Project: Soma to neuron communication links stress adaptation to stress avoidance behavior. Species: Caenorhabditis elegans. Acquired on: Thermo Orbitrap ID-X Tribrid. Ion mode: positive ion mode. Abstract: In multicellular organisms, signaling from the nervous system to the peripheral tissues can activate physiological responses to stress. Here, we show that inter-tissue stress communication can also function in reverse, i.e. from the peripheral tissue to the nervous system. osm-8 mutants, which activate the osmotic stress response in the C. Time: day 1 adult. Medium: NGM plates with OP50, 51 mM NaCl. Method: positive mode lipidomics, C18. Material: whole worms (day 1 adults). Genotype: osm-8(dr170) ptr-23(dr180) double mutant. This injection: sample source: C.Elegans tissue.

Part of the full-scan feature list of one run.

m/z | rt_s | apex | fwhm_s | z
719.569 | 556 | 1.7e5 | 8 | -
754.538 | 558 | 4.4e5 | 18 | -
738.507 | 561 | 9.9e5 | 11 | 1
441.466 | 561 | 9.0e5 | 8 | 1
890.638 | 561 | 6.8e5 | 9 | 1
1274.003 | 561 | 6.3e5 | 8 | 1
752.518 | 561 | 5.4e5 | 14 | 1
405.445 | 561 | 4.4e5 | 8 | 1
788.591 | 561 | 3.2e5 | 8 | -
571.530 | 561 | 2.9e5 | 8 | 1
716.523 | 561 | 1.7e5 | 27 | -
692.522 | 561 | 1.7e5 | 9 | 1
854.567 | 562 | 1.1e6 | 9 | 1
1235.987 | 562 | 3.2e5 | 9 | 1
1300.019 | 562 | 3.0e5 | 6 | 1
588.556 | 562 | 2.6e5 | 8 | 1
790.535 | 564 | 1.3e6 | 12 | 1
554.441 | 564 | 1.0e6 | 8 | 1
1498.085 | 564 | 2.4e5 | 9 | 1
612.484 | 564 | 2.2e5 | 9 | 1
1247.987 | 564 | 2.1e5 | 6 | 1
470.493 | 564 | 1.9e5 | 8 | -
802.536 | 565 | 1.2e6 | 9 | 1
407.425 | 565 | 7.0e5 | 8 | 1
764.522 | 565 | 6.7e5 | 11 | 1
838.606 | 565 | 5.7e5 | 9 | 1
442.462 | 565 | 3.9e5 | 8 | 1
652.493 | 565 | 2.0e5 | 11 | -
1201.834 | 565 | 1.6e5 | 8 | 2
783.562 | 567 | 1.2e6 | 8 | 1
806.608 | 567 | 8.9e5 | 6 | -
805.056 | 567 | 1.9e5 | 8 | -
726.506 | 568 | 5.1e5 | 8 | -
1207.834 | 568 | 2.2e5 | 8 | -
806.618 | 570 | 1.7e6 | 12 | 1
893.673 | 570 | 3.6e5 | 15 | 1
923.683 | 570 | 2.1e5 | 18 | -
1220.341 | 571 | 3.3e5 | 11 | 2
427.414 | 571 | 2.8e5 | 8 | -
805.949 | 571 | 1.8e5 | 12 | 2
829.053 | 571 | 1.8e5 | 17 | -
845.528 | 571 | 1.6e5 | 14 | -
818.061 | 573 | 6.0e5 | 11 | 1
806.647 | 573 | 4.7e5 | 11 | -
907.687 | 573 | 3.4e5 | 11 | 1
806.675 | 573 | 2.5e5 | 12 | -
1494.054 | 574 | 3.3e5 | 11 | 1
688.491 | 576 | 1.2e6 | 9 | 1
650.476 | 576 | 5.0e5 | 8 | 1
844.525 | 576 | 2.5e5 | 18 | -
1208.842 | 576 | 1.8e5 | 6 | -
512.467 | 577 | 4.1e5 | 9 | 1
791.556 | 577 | 1.7e5 | 6 | -
399.337 | 579 | 4.8e5 | 9 | -
782.531 | 579 | 3.3e5 | 18 | -
806.061 | 579 | 1.8e5 | 6 | -
1488.100 | 582 | 1.5e6 | 8 | 1
742.561 | 582 | 4.4e5 | 9 | 1
744.509 | 582 | 2.8e5 | 9 | 1
1450.084 | 582 | 2.6e5 | 8 | 1
811.559 | 582 | 1.8e5 | 9 | 1
787.618 | 582 | 1.6e5 | 9 | -
766.536 | 583 | 1.6e6 | 18 | 1
368.389 | 583 | 1.0e6 | 8 | 1
570.547 | 583 | 5.9e5 | 9 | 1
1486.106 | 583 | 2.8e5 | 6 | 1
728.519 | 583 | 1.7e5 | 11 | 1
816.551 | 585 | 1.7e6 | 11 | 1
852.622 | 585 | 9.1e5 | 11 | 1
802.606 | 585 | 8.0e5 | 11 | 1
794.608 | 585 | 2.3e5 | 8 | -
1462.085 | 586 | 2.0e5 | 9 | 1
629.457 | 588 | 2.4e5 | 9 | 1
820.585 | 589 | 1.7e6 | 11 | 1
714.507 | 589 | 1.3e6 | 11 | 1
754.538 | 589 | 5.9e5 | 9 | 1
740.521 | 589 | 4.7e5 | 9 | 1
776.591 | 589 | 2.9e5 | 11 | 1
818.571 | 589 | 2.6e5 | 11 | 1
842.628 | 589 | 2.1e5 | 17 | -
400.341 | 589 | 1.6e5 | 9 | -
676.491 | 591 | 9.0e5 | 8 | 1
832.637 | 593 | 2.4e5 | 12 | -
832.544 | 593 | 2.3e5 | 11 | -
890.638 | 594 | 1.4e6 | 14 | 1
814.536 | 594 | 2.9e5 | 9 | 1
450.430 | 594 | 1.9e5 | 8 | -
1106.783 | 594 | 1.8e5 | 8 | 1
446.275 | 594 | 1.8e5 | 26 | -
739.527 | 596 | 3.5e5 | 11 | -
850.607 | 596 | 2.5e5 | 8 | 1
332.207 | 596 | 2.4e5 | 29 | -
553.895 | 596 | 2.1e5 | 9 | 2
392.264 | 596 | 1.8e5 | 21 | -
698.499 | 597 | 7.7e5 | 9 | 1
726.530 | 597 | 6.9e5 | 8 | 1
390.249 | 597 | 2.9e5 | 27 | 1
350.217 | 597 | 2.7e5 | 21 | -
413.266 | 597 | 2.0e5 | 21 | 1
436.342 | 599 | 4.5e5 | 21 | 1
